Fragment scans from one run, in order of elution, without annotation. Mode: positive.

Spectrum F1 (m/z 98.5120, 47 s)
strong (>30%): 87.0065 88.0252 96.0092

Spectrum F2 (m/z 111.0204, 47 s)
strong (>30%): 99.0108 87.0055 97.0309 86.9875

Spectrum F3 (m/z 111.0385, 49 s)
strong (>30%): 99.0121 111.0410 96.0107 97.0270 88.0196
medium (5-30%): 87.9059

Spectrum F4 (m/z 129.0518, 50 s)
strong (>30%): 129.0517 88.9339 105.0155

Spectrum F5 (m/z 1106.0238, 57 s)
strong (>30%): 943.9945 789.9747
medium (5-30%): 792.8436 899.5505 181.0606 171.0751 676.7761 922.0296 944.9856 182.9460 578.9133 922.9956 934.0869 969.8186 667.9926 485.6923 836.0236 914.1691 551.0515 817.8454 877.7551 1088.9016 864.9512 994.0248 630.2440 988.7484 780.9380 773.7330

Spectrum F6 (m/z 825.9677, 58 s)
strong (>30%): 825.9601 245.8948 335.9053 580.0475
medium (5-30%): 690.0068 693.9314 261.8984 557.7260 559.9865 309.2197 337.8975 469.9367 625.6959 694.9974 690.9861 250.8919 262.7999 347.0095 614.7697 453.9451 186.0294 315.8759 581.9401 698.7705 357.9105 674.9415 449.8967 509.9835

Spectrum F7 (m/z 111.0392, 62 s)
strong (>30%): 99.0145 78.0011 79.0191 96.0075 91.0270
medium (5-30%): 99.0543
weak (<5%): 76.9965

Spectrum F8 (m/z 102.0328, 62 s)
strong (>30%): 88.0226 97.0249

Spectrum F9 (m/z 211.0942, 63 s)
strong (>30%): 195.1198 186.9526 194.9458 87.0469 211.0967 192.0093 85.1030 186.9879 130.0914 183.1478 114.0895 136.0741

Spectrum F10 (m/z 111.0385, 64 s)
strong (>30%): 96.0075 88.0252 97.0093 99.0199 97.0269
medium (5-30%): 111.0376 111.0402 88.9695

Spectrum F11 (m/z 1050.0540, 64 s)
strong (>30%): 129.0536 963.2744 575.7469 963.0029 788.8135 254.1045 995.9380 862.7725 659.8896 131.1205 770.5904 536.2617 624.8563 475.2048 790.9868 249.0565
medium (5-30%): 678.7639 902.8512 1042.9030 800.9698 657.7365 996.9420 663.7661 779.5449 789.5394 922.0060 952.5688 687.9045

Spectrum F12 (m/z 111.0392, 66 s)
strong (>30%): 99.0135 87.0036 102.0342 111.0377 88.0224 100.0480 96.0075
medium (5-30%): 102.1065

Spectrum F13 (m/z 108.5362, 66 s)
strong (>30%): 87.0031 97.0524 77.9993 96.9447

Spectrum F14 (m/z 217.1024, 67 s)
strong (>30%): 217.1025
medium (5-30%): 133.9306 115.9806 176.9278 85.0626 194.9374 192.9911 215.0366 75.9465 194.9874 175.9613 191.0189

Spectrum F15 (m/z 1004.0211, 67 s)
strong (>30%): 943.9880
medium (5-30%): 84.9123 907.3124 426.9106 784.3586 872.7330 439.2049 945.9880 759.4233 870.8724 268.1507 944.9959 694.8248 642.4045 623.9322 377.8808 662.9929 778.8732 875.7248 618.6354 746.6421 724.2111 806.7919 948.8297 444.8387 846.7433 948.4623
weak (<5%): 743.7172

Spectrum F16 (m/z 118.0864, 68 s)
strong (>30%): 118.0847 100.0241

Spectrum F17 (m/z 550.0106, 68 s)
strong (>30%): 526.9942 133.9706 547.1388 338.9472 474.6674 540.0014 518.8522 364.9057 321.9999 537.0306 329.9821 337.9342 527.9891 136.0300 134.9656 255.1227 475.9676 528.9990 321.0055 519.8716 507.2713
medium (5-30%): 115.9592 249.9011 167.0533 491.6778 538.4919 535.9808 521.9359

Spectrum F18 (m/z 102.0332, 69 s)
strong (>30%): 88.0231 97.0284 79.0152 84.9600
medium (5-30%): 83.0506 94.0965 89.0502

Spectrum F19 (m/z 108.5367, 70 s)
strong (>30%): 96.0083 98.0124 86.0076 87.0023 93.0600 97.0250 90.0076
medium (5-30%): 106.0161

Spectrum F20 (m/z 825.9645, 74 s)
strong (>30%): 825.9684 823.0483 321.9286 236.9686 320.9236 246.8809 761.4242 561.9238 431.0278 631.5726 777.1711 310.8930 413.9896
medium (5-30%): 822.0075 822.9966 357.9089 438.8925 449.9095 245.8887 533.0441 345.0757 581.9332 271.9303 467.9309 685.0605 469.9499 520.6652 582.1371

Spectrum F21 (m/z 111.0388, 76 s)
strong (>30%): 87.0050 97.0280 100.0341 99.0139 78.0011 83.0470 88.0233 100.0162
medium (5-30%): 95.9393 109.0670 109.0380

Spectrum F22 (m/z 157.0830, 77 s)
strong (>30%): 157.0869 97.0975 139.0726 141.1149 121.9713 117.9565 120.9788
medium (5-30%): 139.9625

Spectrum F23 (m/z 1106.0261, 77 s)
strong (>30%): 943.9912 183.1000 185.1143 167.0920 1021.9084 598.5055 770.9328 732.3820 846.3563 944.9843 945.0559 913.7914
medium (5-30%): 901.9797 932.3207 677.0043 758.6296 684.9776 630.1299 295.1290 921.9883 946.0523 868.7213 923.8725 185.2225 993.1924 784.8157 552.8688 465.6891

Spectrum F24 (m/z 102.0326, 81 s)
strong (>30%): 88.0226 85.0259 91.0232 79.0172

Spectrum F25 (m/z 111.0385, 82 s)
strong (>30%): 88.0225 93.0427 87.0033 99.0128 90.0170 91.0270 111.0377
medium (5-30%): 91.0801

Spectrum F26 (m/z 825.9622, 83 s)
strong (>30%): 825.9713 263.9001 725.4955 191.9624 582.9575 188.0631 236.9594 490.7658
medium (5-30%): 252.9365 581.9349 330.8385 565.9721 453.8436 471.9212 247.8877 243.8946 266.8957 360.8765 582.9142 411.9413 823.0215 381.7822 608.8499 408.9209 765.6426 227.0766 454.9369 694.1646

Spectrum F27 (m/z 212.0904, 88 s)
strong (>30%): 125.0597 212.0881 149.0565 85.0278 125.9615 173.1563 151.0459 98.9830 168.9471 133.0853 150.0605 179.1079 116.1091 154.9654 174.9896 149.0977 179.1372 143.9938
medium (5-30%): 130.0856 205.9863 194.9401

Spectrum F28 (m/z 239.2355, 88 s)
strong (>30%): 133.0899 81.0715 99.0958 198.9966 125.1353 183.9098 87.0431 95.0844 151.9610 133.1083 203.1799 177.1129

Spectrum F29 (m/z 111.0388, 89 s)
strong (>30%): 87.0067 96.0152 97.0317 88.0249 90.0132 99.0151 111.0387 74.9726
medium (5-30%): 99.8730 77.9922

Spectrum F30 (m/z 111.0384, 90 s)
strong (>30%): 87.0013 99.0129 96.0075 97.0278 105.0135 95.9101

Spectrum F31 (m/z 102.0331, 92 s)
strong (>30%): 81.5214 88.0240 90.5221 97.0241
medium (5-30%): 98.8348

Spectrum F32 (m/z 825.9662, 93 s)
strong (>30%): 825.9668
medium (5-30%): 263.9099 245.8949 248.9217 269.9540 415.1432 587.0782 311.9946 315.9256 720.7488 444.4239 465.9807 789.9808 566.9233 613.8685 628.7233 355.9016 247.8909 789.9417 155.0521 208.9585 357.9010 757.0204 447.9090 466.0966 508.9160 193.9479 319.9273

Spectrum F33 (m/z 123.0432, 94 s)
strong (>30%): 88.0202 91.0302 111.0390 100.0319 79.0172 97.0335
medium (5-30%): 109.0504 109.1397 99.9625 109.1231

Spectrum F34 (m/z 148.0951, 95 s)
strong (>30%): 130.0110 105.9526
medium (5-30%): 88.9864

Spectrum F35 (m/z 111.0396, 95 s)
strong (>30%): 99.0127 88.0251 87.0034 96.0127 111.0398 97.0289 79.0138
medium (5-30%): 91.0268 101.0926

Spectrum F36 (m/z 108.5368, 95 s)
strong (>30%): 86.0039 102.9882 95.8984
medium (5-30%): 77.9993

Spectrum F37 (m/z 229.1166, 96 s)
strong (>30%): 229.1155 118.0846 183.1138 147.1140 121.0990 213.1140 113.0916 150.0630 141.9591
medium (5-30%): 116.0684 211.0528 211.1019 184.1202 97.9907 113.9642 186.0132 186.9525 170.9062 208.1604 218.0202 169.9227 182.9783

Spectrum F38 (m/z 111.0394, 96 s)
strong (>30%): 99.0113 106.0385 88.0233 91.0289
medium (5-30%): 101.9117

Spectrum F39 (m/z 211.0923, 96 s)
strong (>30%): 130.0860 117.0944 175.9191 151.0435 107.0645 195.1179 107.0872 151.0948 169.0402 194.9402 211.0932
medium (5-30%): 168.9523 143.9986

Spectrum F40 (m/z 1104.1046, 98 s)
strong (>30%): 183.0983 184.1026
medium (5-30%): 944.0028 944.9946 251.1061 991.6575 645.6331 887.2810 511.0482 923.0020 268.1084 986.9056 1038.6699 590.0536 648.8851 165.0834 906.7556 928.3183 733.7593 844.6736 865.0334 893.0519 1001.2144 1080.8550 1041.9078 770.9047 548.9025 841.7931

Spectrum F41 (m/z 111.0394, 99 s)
strong (>30%): 99.0143 87.0042
medium (5-30%): 86.9263 97.0093 97.0230 96.0094 100.0142 92.0674 92.0445 88.0251 99.0384

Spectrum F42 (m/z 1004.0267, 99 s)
strong (>30%): 943.9904 712.6541 898.9309 944.9944 669.6585 359.9557
medium (5-30%): 944.3893 824.8304 960.8078 721.9873 874.8308 627.8760 843.6975 924.8934 592.1222 620.8772 777.3982 816.9420 893.7531 945.9906 707.5422 638.4453 945.6483
weak (<5%): 494.7682

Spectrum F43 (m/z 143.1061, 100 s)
strong (>30%): 143.1049
medium (5-30%): 125.0976 100.0281 83.0225 83.0379 100.9527 97.1013 111.0377 108.0852 107.0831 127.0372

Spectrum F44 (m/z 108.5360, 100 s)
strong (>30%): 87.0059 88.0177 99.0167 96.0085 98.0124 100.0142
medium (5-30%): 104.0298

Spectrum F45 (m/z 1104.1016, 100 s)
strong (>30%): 183.0992 943.9887
medium (5-30%): 982.3087 181.0839 874.8486 157.1010 259.0528 673.4192 881.3047 629.9600 670.8578 785.9017 944.0674 757.8629 313.8549 879.4114 189.1333 476.9224 515.6153 945.9663 819.5352 827.1730 944.1635 493.9329 184.1023 688.6502 801.7802 985.1081

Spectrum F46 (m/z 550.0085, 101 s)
strong (>30%): 526.9891 115.9594 496.7069 133.9652 527.4960 228.9557 538.4920 465.0114 536.9478 166.9429 186.0241 428.8762 250.9144 514.1223 227.9312 232.0886 242.0385 354.9046 121.9559 432.8622 439.4925 539.4981 441.3531
medium (5-30%): 327.0565 299.2068 373.9842 466.9553 488.9883

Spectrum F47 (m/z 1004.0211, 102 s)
strong (>30%): 943.9947
medium (5-30%): 794.1098 944.9848 386.7821 442.8371 966.0654 437.8106 670.9919 726.3583 835.3865 789.9866 761.8689 944.1211 658.9454 542.7631 708.7223 846.3041 959.2068 904.9194 944.2432 946.0156 546.7858 742.7095

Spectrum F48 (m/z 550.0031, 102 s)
strong (>30%): 526.9924 115.9614 451.9571 470.9978 525.9960 538.5291 292.8929 491.5723 532.5258 467.9225 368.9614 354.9048 527.4861 216.8654 450.8041 245.9293 505.0533 331.2185 494.8348 451.8430 266.9218 390.8941 239.9402
medium (5-30%): 157.0437 524.6283 240.1311 539.0136 489.3182

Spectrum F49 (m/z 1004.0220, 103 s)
strong (>30%): 943.9890 834.6283 185.0224
medium (5-30%): 424.8801 471.4898 906.3372 434.7588 731.8226 835.8463 262.0885 873.0684 460.6878 892.2803 256.9805 771.3855 951.5388 676.7509 697.7206 840.9402 336.9630 425.7902 922.5256 978.1639 945.0000 750.6567 733.8514 944.1151 627.7718

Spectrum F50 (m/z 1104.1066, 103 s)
strong (>30%): 943.9875 183.0988 181.0860
medium (5-30%): 930.2278 184.1028 183.1263 944.9894 181.1143 675.1074 822.9650 1037.7419 128.9263 996.0388 523.6953 1068.5259 802.7546 362.8507 580.6036 570.8113 591.0637 790.3610 945.0804 922.0245 610.7991 1039.9456 804.1520 949.4059 946.0095

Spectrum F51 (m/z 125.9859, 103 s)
strong (>30%): 107.9530 105.0889 106.9433 84.0427 84.9362 109.0691 88.9302 120.0448
medium (5-30%): 108.0439

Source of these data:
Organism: Homo sapiens
Instrument: maXis
Run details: material: skin swab, Face; method: C18 positive ESI, maXis Q-TOF; treatment: personal products before study; time: week 0; clinical group: healthy
Title: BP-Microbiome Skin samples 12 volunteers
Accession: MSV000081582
